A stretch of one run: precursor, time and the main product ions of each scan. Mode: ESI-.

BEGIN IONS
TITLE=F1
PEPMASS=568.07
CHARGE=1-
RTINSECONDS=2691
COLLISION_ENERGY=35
206.97 18
208.13 2
219.03 4
304.09 18
305.16 2
347.86 100
348.89 5
407.14 1
415.15 4
420.88 1
437.04 1
477.16 1
484.50 2
498.70 4
500.54 2
508.96 3
510.62 1
520.92 5
521.70 8
522.84 3
523.77 3
526.27 1
549.69 3
END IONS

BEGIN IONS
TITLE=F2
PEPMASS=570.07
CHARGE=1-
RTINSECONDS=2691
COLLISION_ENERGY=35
206.99 22
208.07 5
218.78 2
220.88 8
259.32 2
265.31 1
272.30 2
304.00 19
305.00 4
347.85 100
348.85 44
349.99 6
365.93 2
408.29 2
409.32 1
416.89 4
455.75 2
460.55 3
469.03 18
480.57 2
500.86 8
501.68 2
502.67 14
505.74 2
508.12 5
512.05 4
512.88 6
523.25 9
524.08 12
524.94 5
526.94 6
527.66 3
529.23 2
537.98 2
539.51 3
568.00 2
END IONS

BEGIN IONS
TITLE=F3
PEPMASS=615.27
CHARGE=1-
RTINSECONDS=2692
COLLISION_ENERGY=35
567.69 2
571.15 100
572.23 5
END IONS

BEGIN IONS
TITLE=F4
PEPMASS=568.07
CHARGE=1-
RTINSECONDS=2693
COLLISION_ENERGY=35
207.08 16
218.98 1
232.96 1
304.02 13
347.88 100
348.82 4
379.83 1
389.05 3
407.21 2
408.06 2
424.73 1
432.92 2
471.15 1
483.61 1
489.01 1
498.93 4
499.86 2
500.73 4
506.10 2
508.69 2
511.07 2
521.68 8
522.77 2
525.07 3
545.09 2
END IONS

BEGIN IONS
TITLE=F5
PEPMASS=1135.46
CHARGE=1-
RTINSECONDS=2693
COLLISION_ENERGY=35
631.17 5
835.13 6
836.12 2
857.18 11
879.09 37
880.10 14
932.54 3
971.83 4
972.47 3
976.22 25
977.28 7
981.44 4
1013.25 9
1014.33 3
1020.27 24
1021.13 8
1025.16 3
1029.49 3
1041.21 14
1042.00 3
1047.20 22
1048.28 9
1057.43 4
1067.63 3
1068.82 3
1073.23 5
1074.25 4
1075.34 2
1077.18 3
1091.19 100
1092.15 37
1092.81 2
1094.49 2
1096.19 2
1111.91 3
1118.15 3
END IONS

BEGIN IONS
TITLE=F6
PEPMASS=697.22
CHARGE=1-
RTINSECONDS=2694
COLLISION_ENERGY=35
206.93 11
233.23 15
270.12 10
304.06 29
347.90 96
379.02 7
470.82 9
480.60 7
504.01 10
537.93 12
559.79 11
560.72 11
574.91 10
581.99 22
593.05 100
594.02 18
599.36 78
600.56 39
608.79 10
611.55 7
614.93 11
618.99 52
619.97 8
628.56 10
638.86 35
639.89 13
640.80 32
649.17 16
650.93 39
652.21 16
652.98 67
654.06 18
661.15 14
666.11 13
673.52 7
686.64 11
END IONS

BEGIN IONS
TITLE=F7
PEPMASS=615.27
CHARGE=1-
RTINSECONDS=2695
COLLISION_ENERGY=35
545.71 1
571.13 100
572.14 6
END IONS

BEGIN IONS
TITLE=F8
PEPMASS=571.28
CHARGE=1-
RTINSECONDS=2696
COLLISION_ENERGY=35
189.07 1
206.92 13
208.19 1
220.85 9
247.11 4
247.81 1
280.01 2
304.06 18
306.12 2
347.80 100
348.91 17
349.80 17
350.75 3
409.03 2
416.53 3
431.86 1
433.85 2
435.81 1
469.09 21
470.10 3
486.73 2
493.16 2
493.77 1
501.79 9
502.83 9
503.82 4
511.16 1
514.16 2
523.80 18
524.84 8
525.83 3
526.54 2
527.19 26
528.19 7
537.29 1
552.17 3
END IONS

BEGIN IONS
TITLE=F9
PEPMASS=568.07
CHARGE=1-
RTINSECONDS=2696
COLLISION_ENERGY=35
207.09 25
218.99 7
304.13 15
305.12 1
322.82 2
347.41 12
348.01 100
348.99 6
372.44 2
406.64 2
416.21 2
433.03 5
451.10 1
480.83 2
484.40 2
498.37 4
499.95 1
508.30 3
508.98 3
510.58 3
511.21 4
511.84 1
520.23 3
521.60 10
522.77 6
524.13 2
546.40 2
549.14 4
550.01 2
551.13 1
END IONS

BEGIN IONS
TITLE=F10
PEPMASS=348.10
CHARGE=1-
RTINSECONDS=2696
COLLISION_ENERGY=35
207.00 98
208.05 11
280.97 1
290.83 28
291.86 3
292.88 3
304.04 100
305.03 20
305.96 1
320.85 1
END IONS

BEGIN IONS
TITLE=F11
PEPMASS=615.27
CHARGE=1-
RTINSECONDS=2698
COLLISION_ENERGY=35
545.85 1
546.83 1
567.67 2
568.98 2
570.15 1
571.13 100
572.28 7
END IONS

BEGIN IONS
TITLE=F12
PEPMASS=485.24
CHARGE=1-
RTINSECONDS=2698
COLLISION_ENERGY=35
207.10 1
220.78 1
255.19 13
256.25 2
264.11 1
280.97 2
283.10 2
293.92 2
304.85 1
305.95 1
323.31 1
326.82 2
333.83 1
348.11 5
348.94 4
358.96 1
365.52 3
371.90 2
400.90 1
415.92 65
416.84 70
417.91 8
418.73 1
425.23 7
429.07 3
437.89 100
438.96 30
440.21 12
441.13 27
442.21 2
465.33 2
466.87 1
END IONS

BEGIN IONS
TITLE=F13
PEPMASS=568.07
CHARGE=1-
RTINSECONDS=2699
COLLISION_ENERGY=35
207.02 24
218.90 2
285.18 1
304.12 18
324.76 2
347.34 5
347.95 100
348.93 3
405.97 1
415.96 1
431.75 2
432.84 3
440.89 2
480.75 1
486.20 3
498.77 4
499.81 1
500.75 8
506.22 2
508.51 4
510.63 2
519.01 1
520.57 3
521.57 4
522.56 5
523.69 1
524.77 2
525.68 2
547.38 1
548.43 4
553.94 1
END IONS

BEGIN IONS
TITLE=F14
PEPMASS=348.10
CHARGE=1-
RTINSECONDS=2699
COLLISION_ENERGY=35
207.01 98
207.97 11
290.89 27
291.99 3
292.96 1
304.02 100
305.09 19
306.04 1
320.87 1
END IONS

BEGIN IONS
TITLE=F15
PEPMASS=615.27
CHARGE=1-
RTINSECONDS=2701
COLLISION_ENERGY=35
546.76 1
567.65 4
568.82 4
569.75 1
571.10 100
572.17 10
END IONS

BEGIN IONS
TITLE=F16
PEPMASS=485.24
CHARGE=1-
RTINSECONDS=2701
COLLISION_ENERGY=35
152.86 2
221.17 1
226.97 3
255.17 12
256.36 3
293.88 2
302.16 1
348.00 3
348.93 7
394.03 2
415.90 76
416.77 46
417.68 15
424.20 1
424.97 3
427.00 2
437.89 100
438.95 22
439.83 12
441.04 47
442.52 3
446.01 1
470.39 2
END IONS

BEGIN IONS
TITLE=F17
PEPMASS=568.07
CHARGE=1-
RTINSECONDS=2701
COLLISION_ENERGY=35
174.78 2
207.01 18
219.05 6
304.04 18
305.40 1
307.38 1
322.83 2
347.85 100
348.99 6
366.58 1
393.04 3
410.92 2
416.78 1
431.44 2
432.73 5
440.87 2
475.18 1
495.93 1
498.39 2
499.19 2
500.55 8
506.18 1
508.63 2
510.63 2
520.91 3
521.80 5
523.08 8
END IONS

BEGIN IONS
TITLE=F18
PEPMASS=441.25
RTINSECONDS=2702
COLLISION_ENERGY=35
143.09 1
149.11 2
160.87 14
162.74 5
178.94 2
218.93 100
220.16 18
220.88 76
221.73 10
264.99 3
281.02 2
286.76 5
288.94 8
297.16 2
303.71 2
305.00 11
329.18 2
355.23 1
356.73 2
366.15 2
371.56 4
372.19 2
372.84 15
373.78 3
381.06 33
381.86 2
382.82 2
385.06 2
393.83 3
395.07 3
396.53 14
398.13 2
399.09 5
413.71 2
422.06 3
422.99 2
END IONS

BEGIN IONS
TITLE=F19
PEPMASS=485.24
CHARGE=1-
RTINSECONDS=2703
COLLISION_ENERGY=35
152.96 1
188.15 2
255.23 8
256.20 3
264.96 2
279.99 1
293.64 3
331.83 1
343.03 2
348.30 8
349.20 8
356.47 2
366.06 1
369.96 4
379.87 2
394.04 2
400.71 1
415.86 86
416.73 55
417.70 15
418.56 2
421.56 3
426.06 2
426.95 1
428.75 2
437.89 100
438.95 28
440.19 7
440.91 37
443.33 2
444.67 2
464.99 2
466.13 4
470.43 5
483.18 1
485.53 3
END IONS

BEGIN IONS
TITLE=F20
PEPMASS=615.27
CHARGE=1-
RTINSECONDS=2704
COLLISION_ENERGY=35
306.10 1
462.75 2
545.70 4
546.75 5
547.60 2
567.76 11
568.84 13
569.92 3
571.18 100
572.28 8
613.44 1
END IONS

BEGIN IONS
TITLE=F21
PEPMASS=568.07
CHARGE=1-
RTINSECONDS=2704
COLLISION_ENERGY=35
207.00 18
218.69 2
304.05 18
305.97 2
347.94 100
348.96 5
397.08 1
416.78 1
432.67 1
498.74 3
500.74 9
503.33 1
507.32 1
508.92 2
510.99 2
520.93 8
521.87 9
522.84 6
524.80 2
548.60 1
551.24 1
END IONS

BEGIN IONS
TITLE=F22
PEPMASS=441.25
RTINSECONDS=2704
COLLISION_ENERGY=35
142.95 4
160.91 11
162.95 10
179.03 7
199.32 3
218.82 100
220.23 25
220.97 76
236.25 1
286.92 5
288.75 11
303.88 3
304.78 2
305.77 6
306.39 1
349.90 2
354.93 3
357.02 5
360.06 2
365.96 4
371.34 3
372.70 27
373.98 5
374.65 3
377.05 2
381.02 28
382.19 2
384.89 2
394.60 8
395.78 8
396.70 5
397.40 2
398.64 3
409.18 3
412.23 2
414.27 2
END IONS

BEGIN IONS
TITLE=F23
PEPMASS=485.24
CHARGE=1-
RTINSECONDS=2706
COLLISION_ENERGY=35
227.08 2
248.28 1
255.34 12
256.40 2
265.03 2
271.10 2
293.86 4
297.09 2
304.13 3
306.45 1
325.08 1
333.00 1
348.66 11
355.07 1
370.01 2
398.10 2
405.31 1
409.80 1
415.94 67
416.76 45
417.95 5
428.07 1
437.86 100
438.90 20
439.93 8
441.11 30
442.20 3
466.14 2
469.08 1
END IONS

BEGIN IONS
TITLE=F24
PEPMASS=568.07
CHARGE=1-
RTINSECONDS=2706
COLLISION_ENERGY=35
207.05 16
208.08 1
218.89 2
304.01 13
305.25 1
347.75 100
348.86 3
360.17 2
411.18 1
416.81 3
433.27 1
441.23 2
459.35 1
463.35 2
484.86 4
498.69 5
500.77 8
508.56 2
519.66 1
520.71 3
521.82 6
522.91 3
524.67 1
545.08 2
557.04 3
END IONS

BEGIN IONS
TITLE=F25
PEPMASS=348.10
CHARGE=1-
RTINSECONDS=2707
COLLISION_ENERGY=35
206.95 100
208.05 12
209.01 2
281.01 1
290.83 29
291.87 3
292.97 4
304.04 95
305.06 19
306.14 1
320.88 1
END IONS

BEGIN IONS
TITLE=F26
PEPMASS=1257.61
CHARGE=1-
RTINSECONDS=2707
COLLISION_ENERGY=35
757.59 38
901.53 11
919.17 19
931.33 73
933.54 32
942.43 23
983.18 21
1032.32 100
1033.52 81
1034.34 47
1036.35 31
1041.26 46
1051.89 48
1052.83 27
1071.20 17
1093.50 97
1094.53 97
1095.31 42
1103.32 17
1127.89 31
1131.18 30
1164.26 45
1174.85 24
1197.34 14
1208.45 75
1210.13 30
1211.56 11
1213.15 67
1214.15 36
1218.53 22
1221.33 15
1222.60 26
1225.97 18
1238.78 12
1240.57 20
END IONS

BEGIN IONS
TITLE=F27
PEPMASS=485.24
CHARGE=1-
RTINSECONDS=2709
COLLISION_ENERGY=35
152.96 5
255.21 6
256.23 4
263.18 1
270.07 1
280.96 1
294.94 1
347.98 6
348.98 6
357.00 2
367.13 1
370.10 2
379.35 1
392.34 3
400.88 2
415.93 70
416.73 38
417.87 14
421.36 1
425.66 2
427.81 2
437.84 100
438.85 37
439.85 10
440.92 15
442.44 1
465.74 4
470.20 1
END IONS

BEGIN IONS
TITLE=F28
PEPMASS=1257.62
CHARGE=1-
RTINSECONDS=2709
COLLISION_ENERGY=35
608.62 16
728.93 13
738.64 16
755.27 43
871.96 22
890.32 26
907.03 18
917.09 14
942.37 14
1013.80 26
1017.05 14
1032.15 59
1033.40 28
1035.26 59
1035.92 11
1075.33 12
1079.28 30
1090.71 12
1093.45 100
1094.68 19
1095.36 20
1096.15 13
1097.65 12
1121.40 14
1163.42 12
1165.53 13
1191.59 13
1195.31 19
1209.14 15
1211.02 84
1219.76 27
1232.90 29
1235.37 35
1236.93 11
1239.05 28
1240.52 39
END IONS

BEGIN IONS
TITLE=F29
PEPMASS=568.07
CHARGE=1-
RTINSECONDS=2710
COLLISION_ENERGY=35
207.09 23
218.82 7
304.06 18
322.94 5
347.80 100
348.75 3
364.74 1
416.93 1
455.68 1
459.16 1
482.57 1
483.24 2
498.88 5
500.11 7
500.80 5
508.97 2
510.72 5
514.13 1
522.02 3
522.74 4
525.11 1
538.85 2
548.98 1
550.92 2
559.93 3
END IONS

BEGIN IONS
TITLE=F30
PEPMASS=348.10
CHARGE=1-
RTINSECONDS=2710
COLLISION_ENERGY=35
206.97 97
207.94 14
209.04 2
280.95 1
290.84 28
291.89 3
292.86 4
303.96 100
304.99 25
306.12 1
END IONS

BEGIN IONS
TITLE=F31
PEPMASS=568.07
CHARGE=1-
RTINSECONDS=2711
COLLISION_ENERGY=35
207.04 23
218.99 2
304.15 20
325.01 3
347.88 100
349.06 1
390.95 1
432.35 1
441.99 2
483.50 1
498.78 3
499.49 2
500.62 7
505.42 1
506.53 1
508.97 2
510.66 4
520.51 2
521.19 2
521.90 8
522.79 3
543.33 1
546.29 2
548.73 2
549.71 1
END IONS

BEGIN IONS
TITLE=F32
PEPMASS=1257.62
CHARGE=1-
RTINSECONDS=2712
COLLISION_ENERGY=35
756.39 45
771.74 18
868.12 41
870.65 28
905.44 39
917.18 41
917.94 15
929.60 15
933.47 39
987.69 16
1019.48 26
1020.25 21
1032.22 91
1033.35 40
1034.26 43
1062.42 20
1081.42 30
1093.17 100
1093.90 87
1094.59 28
1095.48 72
1096.19 17
1105.73 21
1121.97 18
1125.62 15
1192.30 20
1201.40 32
1205.64 32
1209.26 81
1210.27 45
1211.82 24
1218.80 19
1232.77 32
1234.07 59
1237.95 17
1240.42 22
END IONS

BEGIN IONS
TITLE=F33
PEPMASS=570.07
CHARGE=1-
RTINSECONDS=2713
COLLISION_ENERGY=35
206.97 20
208.06 3
209.18 1
219.07 2
221.10 1
247.28 2
303.95 21
305.10 3
328.72 1
347.85 100
348.85 36
349.95 5
397.17 1
409.31 9
416.78 4
418.47 2
434.54 4
454.73 1
456.99 1
482.62 4
484.95 1
487.14 1
500.92 3
501.71 11
502.80 10
508.24 1
511.45 3
522.87 6
523.90 11
524.68 2
525.68 2
527.21 86
529.06 2
540.36 2
548.89 1
551.91 2
END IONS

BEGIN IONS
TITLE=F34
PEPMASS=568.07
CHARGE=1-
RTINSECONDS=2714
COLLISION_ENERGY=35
207.02 18
218.82 4
303.99 14
324.64 2
347.93 100
431.67 1
432.75 1
441.88 1
475.17 1
492.94 1
498.82 3
499.90 1
500.79 1
508.99 1
510.81 4
521.00 2
522.03 7
522.83 5
524.67 2
526.33 2
550.77 2
END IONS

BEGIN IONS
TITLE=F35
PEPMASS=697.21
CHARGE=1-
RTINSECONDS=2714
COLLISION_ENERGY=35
207.07 43
304.00 24
305.32 12
347.86 100
387.88 14
420.40 16
459.86 13
493.95 16
495.20 16
504.33 16
515.24 21
538.05 46
541.28 14
559.75 40
560.71 18
582.15 13
583.26 16
593.09 87
594.12 14
599.32 99
600.32 58
601.38 45
619.07 81
619.93 15
628.36 17
629.69 37
635.52 15
638.71 38
640.56 56
641.26 16
649.93 45
650.89 17
652.42 30
653.25 73
677.28 37
682.88 12
END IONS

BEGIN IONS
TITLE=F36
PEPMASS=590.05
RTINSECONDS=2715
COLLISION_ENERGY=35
207.05 87
208.03 8
219.14 3
221.12 5
285.93 8
287.02 4
304.12 70
305.03 8
330.97 5
345.26 5
348.98 15
353.88 3
355.98 7
411.74 7
429.20 3
448.94 100
449.71 13
452.30 4
452.95 5
462.19 11
462.90 5
482.79 6
496.89 11
497.82 6
504.95 5
520.18 10
520.98 10
522.31 24
522.95 44
531.94 69
532.83 6
543.03 17
544.05 11
544.80 12
545.61 11
546.73 4
END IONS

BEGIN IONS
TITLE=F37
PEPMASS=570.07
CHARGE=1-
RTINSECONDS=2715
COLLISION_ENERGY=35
207.08 26
208.12 3
221.07 5
281.13 1
304.03 13
305.05 2
347.84 100
348.88 26
349.94 5
366.93 1
375.05 1
407.11 1
408.96 2
414.71 2
416.73 2
426.61 1
432.86 3
434.52 5
441.14 2
457.26 1
480.66 1
484.77 2
487.00 2
490.71 1
500.75 12
501.85 5
502.92 6
510.34 2
510.98 6
522.20 2
523.01 4
523.97 6
524.74 7
527.07 78
529.30 2
553.15 1
END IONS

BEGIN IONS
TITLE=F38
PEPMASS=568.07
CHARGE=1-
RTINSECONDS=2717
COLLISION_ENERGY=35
160.92 1
207.04 31
208.04 1
218.83 5
304.06 13
347.82 100
366.05 2
378.34 1
383.74 1
484.42 2
490.80 1
498.64 1
499.96 1
500.71 4
501.40 1
506.00 3
508.72 6
511.08 2
521.68 8
523.03 3
524.64 1
548.37 2
END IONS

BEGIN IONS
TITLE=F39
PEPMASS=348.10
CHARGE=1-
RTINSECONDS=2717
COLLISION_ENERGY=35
206.97 98
207.97 12
209.12 1
280.82 1
290.87 29
291.84 3
292.94 1
304.01 100
305.00 18
306.00 1
END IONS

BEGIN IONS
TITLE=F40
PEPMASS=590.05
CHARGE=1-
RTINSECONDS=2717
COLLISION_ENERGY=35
207.02 88
208.11 8
216.01 4
272.99 7
278.89 3
304.17 71
327.24 3
346.93 4
370.00 4
383.57 5
426.10 3
429.13 7
448.75 75
449.82 23
452.50 21
460.76 4
462.71 14
480.90 5
491.72 6
496.82 17
500.58 3
504.72 6
520.40 14
521.81 11
522.88 100
528.50 3
529.14 3
531.92 59
532.85 12
542.62 25
543.68 21
544.58 17
545.53 8
556.82 5
571.57 8
573.04 5
END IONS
